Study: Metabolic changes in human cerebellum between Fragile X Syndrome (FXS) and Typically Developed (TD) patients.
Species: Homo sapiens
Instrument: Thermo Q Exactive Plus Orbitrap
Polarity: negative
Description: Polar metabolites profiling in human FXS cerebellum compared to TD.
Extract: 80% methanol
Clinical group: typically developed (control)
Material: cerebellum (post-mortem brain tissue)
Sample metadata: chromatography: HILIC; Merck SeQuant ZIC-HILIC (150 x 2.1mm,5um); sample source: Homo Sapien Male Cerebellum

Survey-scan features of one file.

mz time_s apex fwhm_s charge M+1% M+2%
143.107 786 3.1e5 6 - - -
106.040 788 1.3e6 4 - - -
107.035 788 5.5e5 6 - - -
115.075 789 5.7e5 7 - - -
117.927 790 4.7e5 9 - - -
94.979 792 4.2e5 45 - - -
89.023 793 5.4e5 9 - - -
146.965 793 2.9e5 9 - - -
106.040 796 1.5e6 6 - - -
107.035 796 5.8e5 6 - - -
83.024 796 3.5e5 6 - - -
145.051 796 3.0e5 6 - - -
132.056 796 3.0e5 6 - - -
148.051 796 2.1e5 6 - - -
136.051 796 2.0e5 6 - - -
117.928 801 4.5e5 12 - - -
166.053 802 5.3e5 83 - - -
90.932 806 4.1e5 7 - - -
121.028 808 2.5e5 28 - - -
117.927 811 4.2e5 9 - - -
146.024 811 2.4e5 13 - - -
106.040 812 6.9e5 15 - - -
89.023 818 5.5e5 12 - - -
94.979 818 4.6e5 13 - - -
143.107 818 3.2e5 17 - - -
100.984 818 2.0e5 107 - - -
117.927 820 4.5e5 10 - - -
90.932 820 4.2e5 16 - - -
80.964 822 2.3e5 68 - - -
106.040 824 1.5e6 10 - - -
109.040 824 4.0e5 17 1 8 -
143.107 831 3.2e5 6 - - -
146.965 833 2.5e5 13 - - -
91.021 833 2.5e5 62 - - -
106.040 834 1.1e6 7 - - -
117.927 834 4.4e5 6 - - -
94.979 835 3.9e5 33 - - -
80.964 837 2.4e5 31 - - -
143.107 838 3.5e5 12 - - -
109.039 841 3.3e5 10 - - -
117.928 844 4.3e5 9 - - -
146.965 846 2.6e5 10 - - -
121.028 847 2.5e5 28 - - -
100.984 847 2.0e5 15 - - -
106.040 849 2.0e6 15 1 6 -
107.035 849 6.7e5 23 - - -
109.040 849 6.0e5 6 - - -
145.051 849 4.6e5 6 - - -
132.056 849 4.1e5 23 - - -
148.051 849 3.2e5 16 - - -
83.024 849 2.9e5 15 - - -
136.051 849 2.8e5 9 - - -
122.035 849 2.8e5 15 - - -
163.062 849 2.4e5 25 - - -
134.035 849 2.2e5 15 - - -
157.051 849 2.1e5 6 - - -
143.107 850 3.5e5 7 - - -
96.968 850 2.1e5 10 - - -
91.021 853 2.3e5 28 - - -
143.107 854 3.3e5 7 - - -
146.965 857 2.4e5 15 - - -
145.051 857 2.2e5 6 - - -
117.928 863 4.3e5 15 - - -
90.932 865 4.3e5 6 - - -
143.107 865 3.5e5 4 - - -
106.040 866 1.7e6 15 - - -
107.035 866 7.1e5 10 - - -
145.051 866 3.6e5 10 - - -
83.024 866 2.5e5 15 - - -
122.035 866 2.4e5 13 - - -
148.051 866 2.4e5 16 - - -
80.964 866 2.3e5 13 - - -
163.062 866 2.2e5 13 - - -
96.968 866 2.1e5 55 - - -
136.051 866 2.1e5 12 - - -
132.056 870 3.7e5 13 - - -
143.107 870 3.2e5 6 - - -
131.035 870 2.2e5 9 - - -
166.054 876 5.3e5 32 - - -
91.021 882 2.3e5 6 - - -
143.107 883 3.2e5 9 - - -
80.964 883 2.3e5 12 - - -
132.056 885 2.2e5 10 - - -
90.932 888 4.3e5 31 - - -
115.076 891 4.9e5 6 - - -
117.928 891 4.2e5 23 - - -
143.107 891 3.2e5 7 - - -
91.021 891 2.4e5 4 - - -
145.051 892 3.7e5 9 - - -
131.035 892 2.2e5 6 - - -
148.051 892 2.2e5 15 - - -
146.024 895 2.2e5 26 - - -
80.964 895 2.0e5 12 - - -
109.040 896 3.7e5 10 - - -
91.021 899 2.6e5 9 - - -
121.028 899 2.5e5 52 1 8 -
166.054 905 5.1e5 7 - - -
94.979 905 3.9e5 65 - - -
91.021 905 2.3e5 6 - - -
117.928 907 4.1e5 16 - - -
122.035 910 2.3e5 16 - - -
143.107 912 3.5e5 12 - - -
89.023 914 5.3e5 42 1 5 -
109.040 914 4.9e5 10 - - -
145.051 914 3.2e5 16 - - -
148.051 914 2.5e5 13 - - -
136.051 914 2.2e5 17 - - -
131.035 914 2.2e5 4 - - -
80.964 915 2.2e5 35 - - -
94.992 915 2.2e5 73 - - -
117.927 920 4.5e5 9 - - -
143.107 920 3.3e5 10 - - -
166.053 923 5.6e5 39 - - -
117.927 928 4.1e5 4 - - -
143.107 928 3.9e5 12 - - -
121.028 928 2.4e5 23 - - -
94.992 928 2.3e5 9 - - -
109.040 930 4.5e5 7 - - -
145.051 930 2.7e5 7 - - -
94.992 933 2.5e5 4 - - -
115.039 933 2.0e5 13 - - -
109.039 936 4.3e5 4 - - -
94.992 937 2.4e5 7 - - -
91.021 939 2.7e5 38 - - -
117.927 940 4.2e5 16 - - -
148.051 940 2.7e5 12 - - -
90.932 942 4.4e5 36 - - -
146.965 943 2.9e5 83 - - -
117.928 947 4.1e5 19 - - -
121.028 949 2.6e5 13 - - -
143.107 950 3.7e5 6 - - -
109.040 952 4.4e5 16 - - -
146.965 952 2.8e5 9 - - -
94.992 953 2.7e5 17 - - -
122.035 953 2.4e5 22 - - -
91.021 956 2.6e5 23 - - -
109.040 957 5.4e5 6 - - -
83.024 957 3.2e5 31 - - -
136.051 957 2.5e5 20 - - -
91.029 957 2.1e5 13 - - -
146.965 962 2.8e5 6 - - -
115.039 962 2.1e5 33 - - -
143.107 963 3.6e5 13 - - -
146.024 971 2.6e5 83 - - -
109.040 972 4.5e5 12 1 7 -
132.056 973 3.1e5 12 - - -
109.039 985 3.7e5 6 - - -
143.107 985 3.6e5 7 - - -
